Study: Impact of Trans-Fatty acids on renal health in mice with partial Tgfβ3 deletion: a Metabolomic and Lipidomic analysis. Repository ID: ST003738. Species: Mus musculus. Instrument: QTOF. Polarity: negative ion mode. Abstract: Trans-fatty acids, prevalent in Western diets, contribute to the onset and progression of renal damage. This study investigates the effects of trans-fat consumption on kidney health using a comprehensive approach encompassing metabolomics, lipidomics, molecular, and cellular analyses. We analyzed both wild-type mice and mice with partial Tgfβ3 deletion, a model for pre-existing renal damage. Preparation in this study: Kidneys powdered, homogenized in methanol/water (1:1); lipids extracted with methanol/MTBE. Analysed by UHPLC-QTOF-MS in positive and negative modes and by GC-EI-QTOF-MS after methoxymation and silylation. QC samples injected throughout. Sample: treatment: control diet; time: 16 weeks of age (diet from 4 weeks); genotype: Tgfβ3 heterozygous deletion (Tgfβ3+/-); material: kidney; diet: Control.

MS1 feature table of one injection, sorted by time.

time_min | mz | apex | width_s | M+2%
14.15 | 159.894 | 9.6e2 | 38 | -
14.17 | 1013.050 | 2.5e3 | 12 | -
14.17 | 900.575 | 1.1e3 | 17 | -
14.17 | 299.937 | 1.1e3 | 22 | -
14.18 | 281.007 | 2.7e3 | 19 | -
14.18 | 127.870 | 2.3e3 | 19 | -
14.18 | 893.552 | 1.7e3 | 23 | -
14.18 | 950.491 | 1.6e3 | 41 | -
14.18 | 307.856 | 1.0e3 | 28 | -
14.18 | 196.970 | 9.8e2 | 19 | -
14.20 | 734.499 | 1.8e3 | 26 | -
14.20 | 886.499 | 1.3e3 | 9 | -
14.22 | 254.935 | 1.1e3 | 27 | -
14.22 | 128.878 | 1.1e3 | 20 | -
14.22 | 936.515 | 1.1e3 | 30 | -
14.22 | 136.910 | 1.0e3 | 33 | -
14.22 | 68.996 | 1.0e3 | 85 | -
14.23 | 933.446 | 3.2e3 | 13 | -
14.23 | 1002.441 | 1.5e3 | 12 | -
14.23 | 811.564 | 1.3e3 | 25 | -
14.23 | 918.477 | 1.3e3 | 20 | -
14.23 | 999.512 | 1.2e3 | 39 | -
14.23 | 798.558 | 1.1e3 | 15 | -
14.23 | 1001.436 | 1.1e3 | 10 | -
14.25 | 723.513 | 2.4e3 | 17 | -
14.25 | 922.503 | 1.4e3 | 16 | -
14.25 | 181.927 | 1.1e3 | 18 | -
14.27 | 672.497 | 1.7e3 | 13 | -
14.27 | 102.934 | 1.3e3 | 52 | -
14.27 | 786.562 | 9.7e2 | 32 | -
14.28 | 944.561 | 2.0e3 | 16 | -
14.28 | 883.504 | 1.2e3 | 9 | -
14.28 | 928.563 | 9.6e2 | 14 | -
14.30 | 117.930 | 1.3e3 | 29 | -
14.30 | 1000.508 | 1.1e3 | 31 | -
14.32 | 847.440 | 1.7e3 | 33 | -
14.32 | 873.548 | 1.0e3 | 47 | -
14.33 | 886.454 | 2.1e3 | 15 | 53
14.33 | 876.497 | 1.5e3 | 24 | -
14.33 | 945.565 | 1.2e3 | 17 | -
14.35 | 923.499 | 9.8e2 | 42 | -
14.37 | 846.436 | 2.1e3 | 32 | -
14.37 | 913.534 | 1.2e3 | 25 | -
14.37 | 878.507 | 1.2e3 | 17 | -
14.37 | 892.539 | 1.0e3 | 35 | -
14.38 | 848.555 | 3.4e3 | 34 | -
14.38 | 925.495 | 2.6e3 | 37 | -
14.38 | 834.628 | 2.2e3 | 13 | -
14.38 | 850.491 | 1.3e3 | 40 | -
14.38 | 789.625 | 1.3e3 | 11 | -
14.40 | 926.494 | 2.9e3 | 35 | 49
14.40 | 895.475 | 2.3e3 | 16 | -
14.40 | 992.480 | 2.1e3 | 37 | 59
14.40 | 968.485 | 1.4e3 | 28 | -
14.40 | 914.451 | 1.2e3 | 15 | -
14.40 | 951.483 | 1.2e3 | 27 | -
14.40 | 864.449 | 1.1e3 | 24 | -
14.40 | 864.502 | 1.0e3 | 33 | -
14.42 | 978.439 | 2.4e3 | 17 | 36
14.42 | 898.503 | 2.1e3 | 24 | -
14.42 | 894.480 | 2.0e3 | 17 | -
14.42 | 977.435 | 1.6e3 | 19 | -
14.43 | 957.516 | 1.2e3 | 71 | -
14.45 | 912.548 | 3.4e3 | 17 | -
14.45 | 915.538 | 2.4e3 | 34 | -
14.45 | 725.442 | 1.3e3 | 12 | -
14.45 | 1009.470 | 1.2e3 | 25 | -
14.45 | 962.467 | 1.2e3 | 28 | -
14.45 | 946.496 | 9.8e2 | 29 | -
14.47 | 762.564 | 3.5e3 | 36 | -
14.47 | 977.530 | 2.7e3 | 23 | -
14.47 | 966.493 | 1.0e3 | 26 | -
14.48 | 830.526 | 2.4e3 | 26 | -
14.48 | 922.565 | 9.7e2 | 27 | -
14.52 | 955.517 | 4.2e3 | 33 | -
14.52 | 929.531 | 1.6e3 | 17 | -
14.52 | 720.545 | 1.0e3 | 28 | -
14.53 | 975.511 | 1.3e3 | 27 | -
14.55 | 831.582 | 2.3e3 | 33 | -
14.55 | 795.544 | 1.9e3 | 34 | -
14.55 | 1037.478 | 1.4e3 | 35 | -
14.55 | 831.526 | 1.2e3 | 28 | -
14.57 | 1015.516 | 1.9e3 | 35 | -
14.57 | 1005.515 | 1.3e3 | 64 | -
14.57 | 1055.462 | 1.0e3 | 21 | -
14.57 | 965.489 | 9.6e2 | 35 | -
14.58 | 984.467 | 3.9e3 | 19 | -
14.58 | 1053.459 | 2.4e3 | 17 | -
14.58 | 898.561 | 1.0e3 | 39 | -
14.60 | 976.502 | 1.7e3 | 48 | -
14.60 | 992.537 | 1.3e3 | 12 | -
14.60 | 969.492 | 1.3e3 | 32 | -
14.62 | 776.533 | 4.0e3 | 15 | -
14.62 | 1021.521 | 3.0e3 | 20 | 41
14.62 | 1030.475 | 2.4e3 | 21 | -
14.62 | 1016.499 | 2.0e3 | 21 | -
14.62 | 1052.454 | 1.8e3 | 20 | -
14.62 | 1105.465 | 1.2e3 | 31 | -
14.62 | 1006.517 | 1.0e3 | 27 | -
14.63 | 991.037 | 3.2e3 | 14 | -
14.63 | 1001.515 | 1.3e3 | 26 | -
14.63 | 1089.507 | 1.2e3 | 18 | -
14.63 | 1121.445 | 1.1e3 | 25 | -
14.65 | 796.520 | 3.4e3 | 23 | -
14.65 | 894.534 | 2.8e3 | 17 | -
14.65 | 1054.463 | 1.4e3 | 22 | -
14.65 | 1014.038 | 1.3e3 | 13 | -
14.65 | 941.522 | 1.2e3 | 28 | -
14.67 | 960.431 | 1.5e3 | 15 | -
14.67 | 880.493 | 1.4e3 | 13 | -
14.67 | 876.478 | 1.4e3 | 19 | -
14.67 | 884.587 | 1.2e3 | 18 | -
14.68 | 728.523 | 1.8e3 | 17 | -
14.70 | 1120.440 | 1.1e3 | 20 | -
14.70 | 959.425 | 1.0e3 | 12 | -
14.72 | 891.436 | 3.7e3 | 14 | -
14.72 | 877.466 | 1.2e3 | 17 | -
14.73 | 921.563 | 2.5e3 | 52 | -
14.73 | 849.557 | 1.1e3 | 35 | -
14.73 | 373.957 | 1.1e3 | 63 | -
14.75 | 820.509 | 1.9e3 | 17 | -
14.75 | 821.529 | 1.0e3 | 9 | -
14.78 | 902.581 | 1.5e3 | 18 | -
14.80 | 835.569 | 2.9e3 | 21 | -
14.82 | 936.432 | 2.0e3 | 20 | -
14.82 | 1004.045 | 1.5e3 | 12 | -
14.82 | 303.233 | 1.2e3 | 19 | -
14.83 | 935.430 | 1.2e3 | 18 | -
14.85 | 1005.048 | 1.1e3 | 11 | -
14.85 | 818.576 | 1.0e3 | 8 | -
14.87 | 884.492 | 1.7e3 | 21 | -
14.87 | 145.898 | 1.0e3 | 17 | -
14.88 | 853.467 | 1.6e3 | 17 | -
14.88 | 709.525 | 1.1e3 | 45 | -
14.90 | 785.514 | 1.5e3 | 21 | -
14.92 | 852.480 | 1.7e3 | 18 | -
14.92 | 937.437 | 9.6e2 | 17 | -
14.95 | 983.519 | 2.8e3 | 29 | -
14.95 | 912.564 | 2.2e3 | 23 | -
14.95 | 313.078 | 1.7e3 | 220 | -
14.95 | 225.007 | 1.5e3 | 203 | -
14.95 | 986.511 | 1.0e3 | 12 | -
14.98 | 950.506 | 2.8e3 | 34 | 58
14.98 | 1095.494 | 1.2e3 | 29 | -
15.00 | 966.536 | 2.0e3 | 36 | -
15.00 | 786.562 | 1.7e3 | 18 | -
15.00 | 1041.550 | 1.3e3 | 23 | -
15.00 | 1009.540 | 1.3e3 | 44 | -
15.00 | 963.139 | 1.2e3 | 45 | -
15.00 | 1035.526 | 1.1e3 | 23 | -
15.00 | 999.532 | 1.0e3 | 23 | -
15.02 | 1013.529 | 4.0e3 | 28 | -
15.02 | 700.523 | 2.5e3 | 23 | -
15.02 | 984.513 | 2.1e3 | 33 | -
15.02 | 1050.499 | 1.9e3 | 27 | 60
15.02 | 979.130 | 1.6e3 | 49 | -
15.03 | 940.549 | 3.5e3 | 30 | -
15.03 | 829.095 | 1.6e3 | 49 | -
15.03 | 934.522 | 1.4e3 | 40 | -
15.03 | 1040.539 | 1.3e3 | 35 | -
15.05 | 976.131 | 3.6e3 | 59 | -
15.05 | 967.537 | 1.8e3 | 29 | -
15.05 | 376.927 | 9.8e2 | 107 | -
15.07 | 801.612 | 3.2e3 | 22 | -
15.07 | 981.522 | 2.8e3 | 28 | -
15.07 | 209.929 | 1.1e3 | 40 | -
15.07 | 307.856 | 1.0e3 | 71 | -
15.08 | 816.612 | 1.6e3 | 13 | -
15.08 | 207.976 | 1.1e3 | 41 | -
15.08 | 1002.516 | 9.6e2 | 33 | -
15.10 | 751.458 | 3.2e3 | 14 | -
15.10 | 978.130 | 2.9e3 | 57 | -
15.10 | 923.629 | 2.6e3 | 12 | -
15.12 | 924.499 | 2.0e3 | 23 | -
15.12 | 770.382 | 1.9e3 | 11 | -
15.13 | 725.459 | 1.8e3 | 15 | -
15.13 | 1018.496 | 1.4e3 | 38 | -
15.13 | 352.859 | 1.3e3 | 31 | -
15.13 | 780.411 | 1.2e3 | 15 | -
15.13 | 872.450 | 1.2e3 | 37 | -
15.15 | 821.551 | 1.3e3 | 42 | -
15.15 | 150.010 | 1.2e3 | 173 | -
15.15 | 977.512 | 1.0e3 | 9 | -
15.17 | 986.466 | 1.7e3 | 15 | -
15.17 | 140.900 | 1.2e3 | 81 | -
15.18 | 920.537 | 1.7e3 | 10 | -
15.18 | 903.486 | 1.3e3 | 16 | -
15.20 | 814.589 | 3.5e3 | 62 | -
15.20 | 956.547 | 1.7e3 | 21 | -
15.20 | 1004.689 | 1.2e3 | 13 | -
15.20 | 821.636 | 1.1e3 | 18 | -
15.20 | 935.492 | 1.0e3 | 9 | -
15.22 | 908.504 | 4.2e3 | 19 | -
15.22 | 917.452 | 3.5e3 | 15 | -
15.22 | 1140.761 | 2.0e3 | 12 | -
15.22 | 976.490 | 1.1e3 | 15 | -
15.22 | 985.451 | 1.0e3 | 16 | -
15.23 | 934.453 | 1.7e3 | 20 | -
15.23 | 709.462 | 1.6e3 | 14 | -
15.23 | 987.480 | 1.2e3 | 18 | -
